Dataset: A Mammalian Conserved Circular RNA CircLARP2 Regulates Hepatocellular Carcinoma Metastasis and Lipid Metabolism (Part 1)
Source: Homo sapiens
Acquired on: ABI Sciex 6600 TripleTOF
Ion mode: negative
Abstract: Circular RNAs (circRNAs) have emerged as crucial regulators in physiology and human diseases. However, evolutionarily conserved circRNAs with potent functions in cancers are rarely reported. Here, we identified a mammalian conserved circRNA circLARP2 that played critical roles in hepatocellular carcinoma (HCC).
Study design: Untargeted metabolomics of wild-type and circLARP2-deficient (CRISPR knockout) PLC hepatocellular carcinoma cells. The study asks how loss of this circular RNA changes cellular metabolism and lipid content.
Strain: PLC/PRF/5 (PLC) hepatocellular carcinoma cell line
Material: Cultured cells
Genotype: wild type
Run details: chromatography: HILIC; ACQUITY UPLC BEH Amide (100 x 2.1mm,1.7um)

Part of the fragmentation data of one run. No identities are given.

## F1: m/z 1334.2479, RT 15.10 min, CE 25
89.1733 ... 782,
109.4196 ... 788,
124.2327 ... 809,
165.6218 ... 777,
269.5075 ... 747,
1052.0726 ... 912,
1212.4894 ... 1000

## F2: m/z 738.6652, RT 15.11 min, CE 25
89.0236 ... 1000

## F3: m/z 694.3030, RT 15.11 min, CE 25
237.2227 ... 58,
263.2387 ... 59,
301.9532 ... 21,
349.3510 ... 43,
366.3748 ... 51,
367.3611 ... 35,
392.3908 ... 211,
408.3848 ... 29,
616.6019 ... 26,
618.6223 ... 49,
648.6323 ... 1000

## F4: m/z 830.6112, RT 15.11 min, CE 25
112.9850 ... 555,
180.0349 ... 39,
180.9746 ... 34,
255.2340 ... 51,
281.2493 ... 1000,
281.2823 ... 68,
282.2527 ... 608,
283.2551 ... 216,
367.3614 ... 164,
368.3650 ... 163,
369.3667 ... 104,
413.1302 ... 39,
496.3707 ... 39,
716.6007 ... 62,
770.5765 ... 123

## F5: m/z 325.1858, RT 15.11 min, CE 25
87.9750 ... 29,
100.0911 ... 25,
104.9532 ... 33,
146.9608 ... 35,
189.0077 ... 209,
216.7489 ... 43,
258.2263 ... 31,
325.1852 ... 1000

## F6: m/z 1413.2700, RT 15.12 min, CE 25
87.9565 ... 118,
100.8608 ... 139,
112.9849 ... 1000,
347.2098 ... 124,
543.6838 ... 126,
563.4775 ... 127,
619.0008 ... 130

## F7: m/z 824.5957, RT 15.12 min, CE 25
146.9607 ... 404,
174.9563 ... 1000,
191.9905 ... 145,
301.9539 ... 241,
339.7279 ... 146,
407.9658 ... 161,
434.5092 ... 155

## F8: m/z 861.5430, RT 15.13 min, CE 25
103.9196 ... 303,
200.0465 ... 187,
638.6584 ... 238,
793.5610 ... 378,
801.6761 ... 1000

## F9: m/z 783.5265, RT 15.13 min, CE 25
77.8829 ... 489,
103.9193 ... 1000,
109.0092 ... 503,
163.1346 ... 497,
175.9204 ... 717,
301.9488 ... 682,
502.9005 ... 449,
503.2882 ... 588,
737.5255 ... 582,
783.5234 ... 709

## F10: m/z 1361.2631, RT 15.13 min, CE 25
112.3530 ... 939,
169.3870 ... 754,
217.7800 ... 1000,
310.8705 ... 833,
383.2364 ... 925

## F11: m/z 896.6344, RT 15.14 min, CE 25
196.0389 ... 29,
253.2179 ... 46,
281.2495 ... 1000,
334.1573 ... 31,
367.3583 ... 321,
420.6903 ... 33,
515.3588 ... 36,
526.5338 ... 30,
564.4016 ... 33,
828.6537 ... 358,
868.0098 ... 30

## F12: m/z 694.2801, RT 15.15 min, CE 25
237.2225 ... 89,
263.2401 ... 44,
349.3483 ... 51,
366.3756 ... 55,
367.3587 ... 49,
392.3918 ... 189,
408.3871 ... 33,
618.6260 ... 56,
648.6323 ... 1000

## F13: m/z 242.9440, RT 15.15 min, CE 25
146.9608 ... 258,
174.9559 ... 1000

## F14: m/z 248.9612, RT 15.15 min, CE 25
112.9849 ... 1000

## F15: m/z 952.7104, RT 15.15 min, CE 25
112.9849 ... 1000,
113.9823 ... 30,
214.9951 ... 34,
215.0161 ... 63,
387.1393 ... 31

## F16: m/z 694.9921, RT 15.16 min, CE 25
237.2229 ... 76,
263.2389 ... 110,
349.3489 ... 55,
366.3746 ... 82,
367.3608 ... 53,
392.3921 ... 260,
408.3885 ... 57,
616.6040 ... 34,
618.6229 ... 58,
619.6295 ... 22,
648.6326 ... 1000,
649.6372 ... 319,
681.2340 ... 23

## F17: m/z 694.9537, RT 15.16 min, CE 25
97.9244 ... 22,
185.9110 ... 23,
237.2233 ... 113,
263.2391 ... 118,
349.3488 ... 58,
352.7249 ... 23,
366.3754 ... 49,
367.3588 ... 53,
392.3904 ... 318,
408.3881 ... 36,
554.9153 ... 24,
600.6084 ... 31,
616.6038 ... 43,
618.6211 ... 79,
619.6284 ... 24,
648.6319 ... 1000,
649.6356 ... 326

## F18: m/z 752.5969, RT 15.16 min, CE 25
102.9563 ... 1000,
103.0396 ... 807,
170.9044 ... 288,
646.5454 ... 340

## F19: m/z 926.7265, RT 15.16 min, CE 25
112.9847 ... 430,
145.9119 ... 179,
187.0664 ... 172,
391.3601 ... 365,
393.3785 ... 1000,
419.3909 ... 403,
548.6333 ... 183,
866.7037 ... 738

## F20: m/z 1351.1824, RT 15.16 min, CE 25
120.6400 ... 117,
152.2825 ... 116,
174.1097 ... 124,
271.9179 ... 125,
273.5271 ... 114,
1351.1864 ... 1000

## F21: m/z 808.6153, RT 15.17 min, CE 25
77.9564 ... 25,
89.1146 ... 25,
100.9326 ... 93,
104.1088 ... 22,
115.9200 ... 1000,
151.8727 ... 25,
158.9751 ... 737,
160.8927 ... 37,
597.1466 ... 28

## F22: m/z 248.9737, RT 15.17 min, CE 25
112.9849 ... 1000,
180.9101 ... 29,
180.9724 ... 23,
248.9739 ... 839

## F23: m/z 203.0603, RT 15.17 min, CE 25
114.9380 ... 83,
118.9654 ... 89,
156.9990 ... 37,
158.9972 ... 47,
160.8927 ... 42,
161.0129 ... 1000,
203.0602 ... 268

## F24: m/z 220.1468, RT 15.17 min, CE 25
158.8851 ... 117,
159.8938 ... 112,
173.9805 ... 133,
214.8490 ... 184,
220.1477 ... 1000

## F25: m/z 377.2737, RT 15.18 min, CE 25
78.0231 ... 199,
95.8819 ... 203,
104.9534 ... 1000,
108.0108 ... 185,
112.9849 ... 250,
176.1818 ... 211,
215.9428 ... 329,
304.2200 ... 217

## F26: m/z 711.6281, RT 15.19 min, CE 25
107.9603 ... 315,
301.8995 ... 1000,
547.5146 ... 371

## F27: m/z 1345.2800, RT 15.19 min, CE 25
180.0922 ... 125,
215.0618 ... 176,
215.0811 ... 217,
258.9763 ... 133,
373.0804 ... 130,
435.2816 ... 126,
648.6318 ... 1000,
649.6319 ... 911,
1327.5990 ... 139

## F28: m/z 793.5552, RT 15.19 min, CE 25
75.9383 ... 116,
87.9245 ... 283,
100.9711 ... 129,
103.9195 ... 633,
123.9458 ... 221,
159.9326 ... 201,
177.9573 ... 155,
185.9499 ... 453,
397.4810 ... 122,
509.3216 ... 401,
513.3140 ... 168,
527.3279 ... 135,
733.5311 ... 168,
747.5505 ... 735,
793.5544 ... 1000

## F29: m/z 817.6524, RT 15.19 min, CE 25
80.0434 ... 13,
216.9047 ... 17,
268.8363 ... 16,
281.2476 ... 17,
301.9641 ... 15,
317.3105 ... 16,
340.7794 ... 17,
374.7623 ... 16,
376.1535 ... 17,
471.8094 ... 16,
773.6635 ... 50,
817.6537 ... 1000

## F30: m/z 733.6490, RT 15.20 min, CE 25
82.9535 ... 297,
83.1675 ... 185,
84.0083 ... 1000,
162.7768 ... 182,
213.6562 ... 356,
213.6777 ... 508,
301.9516 ... 219

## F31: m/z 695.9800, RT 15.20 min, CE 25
92.9995 ... 31,
98.1289 ... 26,
102.0484 ... 27,
237.2237 ... 78,
238.2290 ... 32,
263.2393 ... 70,
264.2413 ... 43,
366.3763 ... 38,
367.3770 ... 57,
392.3926 ... 136,
393.3939 ... 162,
409.3890 ... 33,
461.5597 ... 28,
519.0513 ... 33,
617.6113 ... 37,
619.6266 ... 52,
649.6362 ... 1000,
650.6390 ... 189

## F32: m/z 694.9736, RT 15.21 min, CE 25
222.2250 ... 20,
237.2230 ... 105,
263.2383 ... 89,
294.7989 ... 20,
301.9470 ... 20,
338.3093 ... 22,
349.3495 ... 62,
352.8893 ... 25,
366.3768 ... 78,
367.3603 ... 61,
392.3920 ... 238,
393.3955 ... 46,
408.3874 ... 54,
616.6006 ... 31,
617.6168 ... 22,
618.6230 ... 45,
648.6328 ... 1000,
649.6367 ... 354

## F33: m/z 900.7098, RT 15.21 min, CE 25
103.9121 ... 105,
107.0756 ... 93,
112.9847 ... 239,
131.9137 ... 98,
229.2786 ... 86,
267.2039 ... 103,
281.2478 ... 119,
301.9051 ... 182,
309.2816 ... 328,
313.3673 ... 95,
339.8964 ... 101,
365.3440 ... 342,
367.3621 ... 143,
393.3752 ... 1000,
420.5108 ... 103,
426.2122 ... 108,
839.6097 ... 115,
840.6859 ... 654

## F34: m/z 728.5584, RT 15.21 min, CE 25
78.9180 ... 1000,
216.1947 ... 69,
245.1718 ... 58,
281.2490 ... 372,
386.8605 ... 62

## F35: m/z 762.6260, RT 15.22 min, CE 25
112.9849 ... 1000,
702.5475 ... 22

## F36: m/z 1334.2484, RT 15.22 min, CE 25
238.6378 ... 917,
385.3631 ... 1000

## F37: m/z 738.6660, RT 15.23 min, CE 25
89.0236 ... 1000,
96.1192 ... 39,
122.8457 ... 39,
149.8805 ... 40,
175.8710 ... 40,
179.8840 ... 40,
507.3256 ... 46

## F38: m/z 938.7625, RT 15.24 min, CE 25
78.9581 ... 25,
253.2182 ... 31,
255.2339 ... 142,
281.2495 ... 1000,
375.2317 ... 42,
656.5095 ... 28,
674.5136 ... 33,
938.7639 ... 377

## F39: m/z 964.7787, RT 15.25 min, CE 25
213.9494 ... 37,
253.2162 ... 20,
255.2335 ... 61,
281.2496 ... 1000,
375.2326 ... 25,
401.2455 ... 26,
682.5152 ... 28,
700.5391 ... 29,
964.7760 ... 312

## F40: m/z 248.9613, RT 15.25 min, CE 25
112.9849 ... 1000,
180.9100 ... 36,
180.9731 ... 23

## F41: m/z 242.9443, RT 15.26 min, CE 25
146.9607 ... 260,
174.9559 ... 1000

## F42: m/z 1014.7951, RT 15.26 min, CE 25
259.2445 ... 87,
285.7205 ... 33,
303.2340 ... 1000,
329.2497 ... 349,
428.0010 ... 36,
500.4683 ... 42,
710.5549 ... 52,
728.5682 ... 57,
919.5899 ... 35,
1014.7958 ... 531

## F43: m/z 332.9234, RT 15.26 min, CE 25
90.1162 ... 28,
99.0713 ... 29,
112.9849 ... 1000,
174.9557 ... 37,
180.9736 ... 50,
196.8868 ... 43,
215.9364 ... 51,
264.9376 ... 30,
265.1486 ... 182,
298.2760 ... 28

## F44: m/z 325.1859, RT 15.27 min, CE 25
104.9531 ... 39,
126.9036 ... 23,
144.9029 ... 30,
146.9609 ... 66,
189.0081 ... 296,
214.1414 ... 54,
240.1599 ... 20,
243.0671 ... 20,
279.8592 ... 30,
292.8406 ... 22,
325.1853 ... 1000

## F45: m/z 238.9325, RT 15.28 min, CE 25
102.9560 ... 1000,
112.9847 ... 87,
170.8823 ... 27,
170.9430 ... 26,
195.1397 ... 32,
215.1483 ... 30

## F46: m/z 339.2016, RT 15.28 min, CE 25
134.9758 ... 38,
156.9993 ... 39,
158.9270 ... 43,
202.9648 ... 41,
203.9370 ... 48,
270.8905 ... 34,
339.2011 ... 1000

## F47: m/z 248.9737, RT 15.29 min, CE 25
112.9849 ... 1000,
180.9109 ... 41,
180.9735 ... 26,
248.9740 ... 601

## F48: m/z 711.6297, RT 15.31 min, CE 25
95.8593 ... 851,
110.9931 ... 748,
164.0092 ... 678,
509.1128 ... 839,
608.9808 ... 1000

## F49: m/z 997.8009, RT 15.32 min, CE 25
112.9852 ... 332,
121.9169 ... 150,
165.1972 ... 142,
168.0432 ... 302,
213.7747 ... 274,
281.2500 ... 432,
439.4408 ... 156,
646.1227 ... 145,
655.5248 ... 389,
669.5329 ... 195,
937.7823 ... 1000

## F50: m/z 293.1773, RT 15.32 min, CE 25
88.9299 ... 85,
89.0236 ... 697,
99.8618 ... 93,
112.9849 ... 126,
156.8956 ... 269,
156.9990 ... 143,
157.0116 ... 738,
220.1470 ... 164,
221.1550 ... 560,
236.1065 ... 1000,
250.9202 ... 184,
293.1792 ... 658

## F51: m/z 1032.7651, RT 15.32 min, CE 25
112.9857 ... 87,
151.1027 ... 100,
217.7893 ... 121,
253.2194 ... 120,
265.3221 ... 93,
281.2495 ... 1000,
389.2413 ... 89,
465.0384 ... 100,
681.4298 ... 95,
726.4141 ... 104,
858.9027 ... 112,
964.7818 ... 561
